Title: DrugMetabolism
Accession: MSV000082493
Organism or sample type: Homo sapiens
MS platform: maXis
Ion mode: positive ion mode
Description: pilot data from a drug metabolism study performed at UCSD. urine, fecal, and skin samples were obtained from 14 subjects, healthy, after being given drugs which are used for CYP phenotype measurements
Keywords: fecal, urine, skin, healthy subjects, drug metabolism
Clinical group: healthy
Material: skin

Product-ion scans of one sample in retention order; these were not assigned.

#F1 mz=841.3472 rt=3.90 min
50-100%: [841.3477]
15-50%: [781.3232]
0-15%: [782.3283,721.3027,541.2456,839.4802,839.4378,279.1725,601.2656,837.4747,683.4044,527.3402,425.2236,221.1349,119.0826,838.4194,507.2990,787.0115,369.2238,529.2463,783.3290,527.2612,667.3890,722.2931,837.4058,125.0937,131.0813,173.0961]

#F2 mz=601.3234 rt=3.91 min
50-100%: [598.3269]
15-50%: [599.3332,117.0873,175.1286,365.1335,583.3146,413.2171,233.1746]
0-15%: [397.2198,415.2269,227.1241,584.3187,189.1067,414.2256,597.3201,291.2126,410.2213,337.1040,395.2012,171.0973,565.3050,228.1253,598.2319,337.2164,379.2023,446.7145,599.4388,229.1380]

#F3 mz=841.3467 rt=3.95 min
50-100%: [841.3449]
15-50%: [781.3233]
0-15%: [721.3033,782.3274,279.1739,661.2896,722.3139,839.4313,541.2582,339.1980,783.3234,601.2629,227.1233,399.2137,838.4927,481.2236,335.2142,365.2126,723.3231,205.0980,340.2020,815.5194,837.5187,839.3351,271.1587,472.1861,521.9590,837.3915]

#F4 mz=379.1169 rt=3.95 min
50-100%: [379.1171]
0-15%: [377.2219,257.0755,332.1909,198.1544,237.0477,230.1275,136.0479,281.1461,296.1622,196.0528,241.1575,243.0313,99.0793,318.1369,85.0961,149.0548,254.1032,345.2155,358.7025,366.7005,369.1839,176.0887,331.0895,344.2234,227.1279,285.1930,302.1333]

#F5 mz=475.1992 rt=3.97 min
50-100%: [163.0707,149.0566,473.2542]
15-50%: [149.0203,415.1828,193.0773,105.0274,472.7579,473.2958,341.1026,117.0875,355.1632]
0-15%: [89.0563,261.1120,420.1482,472.2558,262.1137,189.1109,233.0769,173.1335,361.1302,275.1251,168.1038,81.0666,227.1328,217.0908,245.0794,446.2095]

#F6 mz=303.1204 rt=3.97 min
50-100%: [303.1197]
0-15%: [256.1739,155.0252,301.1411,149.0605,81.0658,244.1671,193.1355,132.0846,245.0435,301.1869,203.1102,229.0959,259.1142,167.1081,121.0867,124.9839,257.0666,283.6850,109.0954,234.0715,295.0488,180.1753,189.1632,221.1113,249.2034,263.0769,295.1832]

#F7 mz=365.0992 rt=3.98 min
50-100%: [365.0992]
0-15%: [180.9887,363.2052,211.0938,363.2362,134.9814,241.1400,323.1821,130.0612,214.0575,163.0724,266.2446,352.1893,124.0761,142.9413,152.9883,183.1095,341.1829,148.1095,151.0931,177.1291,223.1327,232.1372,87.0379,121.0959,331.2696,345.1999,301.2231]

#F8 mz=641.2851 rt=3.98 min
50-100%: [641.2832,639.3463]
15-50%: [638.3608,227.1274,639.2668,149.0607,454.1803,397.2244,333.2060,453.1827,207.0971,337.2326,261.0987,625.3276]
0-15%: [465.1950,307.1944,440.3285,201.1607,221.1298,335.2119,472.1868,628.6853,231.1538,330.3076,455.1801,331.1286,379.2084,637.3942]

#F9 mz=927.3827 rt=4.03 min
50-100%: [927.3837]
15-50%: [867.3623]
0-15%: [868.3658,371.3245,807.3475,687.2967,747.3268,268.2625,808.3383,365.2088,372.3300,923.5165,869.3685,924.5361,869.4266,305.1854,925.4865,688.3054,925.3784,433.2610,607.3246,366.2113,747.3834,306.1926,332.1843,193.0993,378.2310,389.7575]

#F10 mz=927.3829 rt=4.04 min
50-100%: [927.3829]
15-50%: [867.3575]
0-15%: [807.3420,869.3636,868.3570,687.3068,365.2106,627.2781,808.3412,748.3231,567.2588,268.2630,393.3041,366.2199,663.2632,637.3213,546.2816,925.3777,867.2925,385.2166,923.4398,924.4472,199.1139,591.3574,923.5126,321.1985,622.0274,411.2328]

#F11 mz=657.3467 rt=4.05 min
50-100%: [469.2448,227.1266,415.2349]
15-50%: [397.2211,335.2249,639.3454,451.2265,189.1099,640.3439,416.2364,125.0904,399.2283,398.2252,470.2489,637.3533,654.3682,471.2634,655.3994,369.1935,117.0874,621.3622,621.3286]
0-15%: [639.4662,459.2890,654.4059,455.2205,387.2098,343.1293]

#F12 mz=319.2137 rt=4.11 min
50-100%: [301.2212]
15-50%: [143.0666,89.0197,95.0809,145.0883,97.0958,299.2596]
0-15%: [199.1285,302.2209,135.0276,169.1219,121.0938,123.1128,247.1583,263.2409,288.1571,302.1867,285.2154,176.1528,181.1542,169.1014,274.1472,151.0739,300.2811,245.1502,141.1265,217.1436,274.1997]

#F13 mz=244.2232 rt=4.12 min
50-100%: [244.2241]
0-15%: [227.2017,95.0737,179.1661,236.1425,99.1144,108.0950,185.0524,101.0217,239.0944,189.1684,197.1348,99.0450,135.1152,167.1382,203.1887,187.0951,227.1778,225.1482,226.2207,81.0641,229.8734,163.0478,200.1362,119.0831]

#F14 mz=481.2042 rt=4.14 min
50-100%: [481.2049]
0-15%: [421.1851,163.0751,361.1545,478.2913,145.0629,153.0873,263.1632,478.2174,209.1545,223.0872,181.1161,105.0274,463.3117,149.0581,184.1440,462.3209,111.0674,125.0933,191.1008,425.3024,175.1559,219.1020,111.1150,317.1722,418.3114,479.2885,165.1279]

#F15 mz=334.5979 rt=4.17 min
50-100%: [149.0568]
15-50%: [150.0606,105.0289]
0-15%: [197.0110,215.0182,267.0521,178.9974,285.0608,151.0643,160.9932,106.0380,273.0751,249.0418,268.0622,180.0047,282.0790,327.0544,211.1022,241.0372,219.1330]

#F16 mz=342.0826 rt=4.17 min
50-100%: [149.0565,105.0288,283.0257]
15-50%: [238.9991,150.0605,342.0831,265.0170]
0-15%: [284.0281,212.9840,163.0722,285.0304,281.0296,106.0311,182.9731,340.1051,200.9828,267.0201,339.1123,266.0180,230.9956,240.2305,220.9893,226.9873,237.0073,77.0312,95.0441,323.2253,277.2021]

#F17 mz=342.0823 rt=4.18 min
50-100%: [149.0572,283.0266,105.0294]
15-50%: [238.9966,265.0127]
0-15%: [163.0714,284.0267,340.1157,342.0836,281.0291,285.0306,220.9897,106.0326,267.0163,212.9854,150.0599,340.1975,151.0655,340.2622,257.0123,237.0046,182.9675,240.2253,161.0619,194.9761,173.1124,196.9514,221.1239]

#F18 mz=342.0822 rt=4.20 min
50-100%: [105.0289,149.0573,283.0263]
15-50%: [163.0744,239.0007,340.1108,265.0169]
0-15%: [285.0245,342.0848,106.0317,281.0324,240.2305,173.1211,307.2245,182.9708,332.1410,212.9818,284.0314,200.9799,213.9837,269.1344,150.0553,196.9504,307.2758,340.2543,151.0629,287.1007,131.0252]

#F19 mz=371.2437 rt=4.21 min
50-100%: [371.2440]
15-50%: [149.0569,268.2624,189.1100,127.1088]
0-15%: [171.1055,369.1909,282.2860,129.0777,227.1279,325.2337,333.2004,125.0920,205.0718,293.2131,340.0140,345.1099,311.2207,326.1038,328.1821,207.0996,312.2303,127.0668,193.0858,199.0905,286.1086,104.9323,129.0498]

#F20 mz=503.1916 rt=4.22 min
50-100%: [149.0569]
15-50%: [193.0832]
0-15%: [337.1282,150.0597,293.1004,105.0292,501.3216,338.1348,294.1080,501.2749,194.0892,163.0719]

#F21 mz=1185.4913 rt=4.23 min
50-100%: [1185.4922]
0-15%: [1125.4713,1065.4421,1126.4883,1066.4514,1067.4590,885.3777,383.2348,1183.5192,1005.3958,503.2675,1127.4728,825.3542,954.0102,865.3421,1104.4939,1006.4277,1162.4587,1181.5311,945.3986,683.3211,1005.4565,765.3448,873.4730,337.0898,564.3149,221.1329,765.3854]

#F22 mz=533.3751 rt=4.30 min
50-100%: [533.3729]
15-50%: [531.3604]
0-15%: [531.2949,337.1016,265.1551,530.2712,177.1105,338.1086,530.3472,189.0183,371.1819,219.1386,374.6953,531.4661,193.1158,450.1935,191.1121,131.0826,360.6863,389.2670,527.2628,217.1483,306.1274,217.1230,242.1512,277.1681,291.1933,450.2905]

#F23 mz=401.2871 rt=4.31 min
50-100%: [401.2879]
0-15%: [399.2504,399.3102,319.2816,151.0990,89.0552,211.0643,229.0777,399.1898,303.1487,261.1500,235.0983,147.1105,399.3699,259.1487,373.1788,355.1434,399.0628,314.1504,228.2534,347.0117,155.1418,165.9854,173.0934,128.9407,271.9152,381.2041,195.1345]

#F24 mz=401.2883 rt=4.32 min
50-100%: [401.2881]
0-15%: [319.2819,345.1436,399.1730,163.0718,399.3144,133.0903,151.0886,399.2693,355.1471,89.0563,121.0643,147.0302,305.2671]

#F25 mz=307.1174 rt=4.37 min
50-100%: [291.1943]
15-50%: [193.1208,245.1828,165.0889,179.1027,149.0559,305.1551,171.0988]
0-15%: [291.2549,305.1990,263.2025,283.0238,273.1848,99.1147,153.0891,135.0428,107.0815,178.9965,191.1255,150.0582,177.1242,137.0042,193.0933,125.0865,219.1767,264.1849,285.0809,292.2475]

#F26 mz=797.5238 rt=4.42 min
50-100%: [797.5250,795.5448]
0-15%: [793.5750,793.4651,481.2429,794.5716,133.0818,794.4571]

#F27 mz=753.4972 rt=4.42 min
50-100%: [753.4959]
0-15%: [751.4276,751.4614,751.3836,750.4399,177.1086,749.5427,165.0912,133.0818,227.1312,749.9348,334.6899,497.3455]

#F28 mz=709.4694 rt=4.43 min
50-100%: [709.4702]
0-15%: [707.3616,365.1389,707.4547,706.5228,521.3425,706.4553]

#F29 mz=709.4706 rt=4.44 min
50-100%: [709.4702]
0-15%: [707.3633,707.4767,706.5207,337.1086,650.9363,705.5056,706.4011,706.4361]

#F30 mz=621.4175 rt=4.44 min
50-100%: [621.4179]
0-15%: [540.0068,619.3118,558.0159,477.9883,455.9875,475.9939,393.9699,331.9554,618.3606,274.9320,337.1031,311.9443,541.0013]
